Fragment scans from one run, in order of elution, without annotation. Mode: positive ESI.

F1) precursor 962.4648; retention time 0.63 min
peak	mz	abundance
1	203.101	84
2	374.112	62
3	852.402	51
4	962.463	1000

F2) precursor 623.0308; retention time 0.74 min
peak	mz	abundance
1	331.954	72
2	393.968	151
3	395.969	81
4	413.968	101
5	415.968	112
6	457.971	82
7	475.990	251
8	477.991	271
9	540.006	864
10	541.006	85
11	558.015	135
12	623.028	1000

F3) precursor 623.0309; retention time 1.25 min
peak	mz	abundance
1	125.991	75
2	185.951	62
3	268.994	61
4	329.955	53
5	331.954	68
6	349.965	57
7	351.951	54
8	393.972	233
9	413.981	154
10	415.968	88
11	455.992	214
12	457.985	108
13	475.997	270
14	477.990	360
15	540.006	949
16	541.010	133
17	558.016	344
18	623.032	1000

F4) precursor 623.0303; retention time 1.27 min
peak	mz	abundance
1	125.993	111
2	290.930	73
3	331.951	75
4	333.947	127
5	351.964	137
6	373.964	112
7	391.980	77
8	393.971	166
9	413.975	151
10	415.972	185
11	455.996	160
12	475.993	306
13	477.989	400
14	540.006	1000
15	541.011	166
16	558.019	162
17	602.028	89
18	623.028	814

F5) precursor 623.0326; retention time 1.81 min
peak	mz	abundance
1	289.941	94
2	290.935	91
3	291.937	90
4	351.956	109
5	352.942	117
6	373.961	164
7	393.971	240
8	394.965	124
9	411.976	105
10	413.972	192
11	415.968	105
12	455.981	89
13	475.995	190
14	477.991	382
15	540.006	885
16	541.022	103
17	558.023	344
18	623.030	1000

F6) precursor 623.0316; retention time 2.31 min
peak	mz	abundance
1	289.951	57
2	331.951	109
3	352.943	72
4	391.970	72
5	393.971	82
6	394.968	66
7	413.977	107
8	415.977	96
9	455.982	168
10	457.978	95
11	475.993	129
12	477.989	251
13	478.983	63
14	504.195	61
15	540.003	1000
16	558.013	295
17	559.035	59
18	623.030	846

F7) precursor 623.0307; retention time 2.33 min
peak	mz	abundance
1	208.964	77
2	269.937	99
3	289.942	150
4	292.090	80
5	292.915	83
6	329.956	75
7	331.951	113
8	371.973	85
9	393.966	93
10	413.974	206
11	415.967	143
12	455.990	183
13	475.993	251
14	477.987	261
15	540.004	688
16	558.017	263
17	559.020	89
18	623.031	1000

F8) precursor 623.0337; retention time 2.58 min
peak	mz	abundance
1	120.084	103
2	127.085	93
3	157.094	159
4	245.096	115
5	323.171	98
6	331.961	129
7	391.974	84
8	413.985	163
9	415.976	99
10	455.983	120
11	476.001	102
12	477.989	244
13	488.219	100
14	540.006	648
15	540.115	115
16	541.005	154
17	558.013	325
18	623.028	1000

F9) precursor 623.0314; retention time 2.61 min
peak	mz	abundance
1	110.070	86
2	249.087	63
3	283.136	87
4	331.962	109
5	351.954	104
6	369.437	65
7	393.967	184
8	413.978	153
9	447.156	69
10	475.989	121
11	477.990	312
12	488.837	93
13	525.195	100
14	540.008	810
15	541.005	106
16	558.017	249
17	590.257	71
18	623.030	1000

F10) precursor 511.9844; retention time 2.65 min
peak	mz	abundance
1	110.071	1000
2	116.072	573
3	136.078	102
4	141.072	82
5	167.091	95
6	239.115	119
7	266.161	105
8	267.108	327
9	292.136	84
10	331.176	80
11	408.220	126
12	434.196	111
13	439.157	221
14	465.567	81
15	472.212	96
16	507.478	164
17	507.731	152
18	510.269	110

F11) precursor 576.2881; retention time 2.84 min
peak	mz	abundance
1	110.070	185
2	129.103	96
3	147.116	102
4	188.069	59
5	203.102	101
6	213.160	76
7	216.134	73
8	229.152	87
9	320.170	211
10	321.174	148
11	343.159	66
12	345.136	68
13	348.164	236
14	471.229	72
15	540.245	84
16	574.251	68
17	574.293	84
18	576.287	1000

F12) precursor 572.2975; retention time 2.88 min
peak	mz	abundance
1	86.094	134
2	120.082	134
3	129.100	169
4	133.064	125
5	169.100	139
6	215.143	186
7	229.157	1000
8	230.152	133
9	231.090	144
10	245.077	152
11	257.125	140
12	291.143	511
13	314.152	176
14	345.150	136
15	416.189	156
16	485.906	129
17	507.260	295
18	532.944	171

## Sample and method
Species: Homo sapiens
MS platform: maXis
Sample: method: Bruker maXis Impact II, C18 reversed-phase LC-MS/MS; material: sputum; extract: ethyl acetate and methanol; clinical group: cystic fibrosis
Data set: Longitudinal CF Sputum Samples
Tags: Cystic Fibrosis
Repository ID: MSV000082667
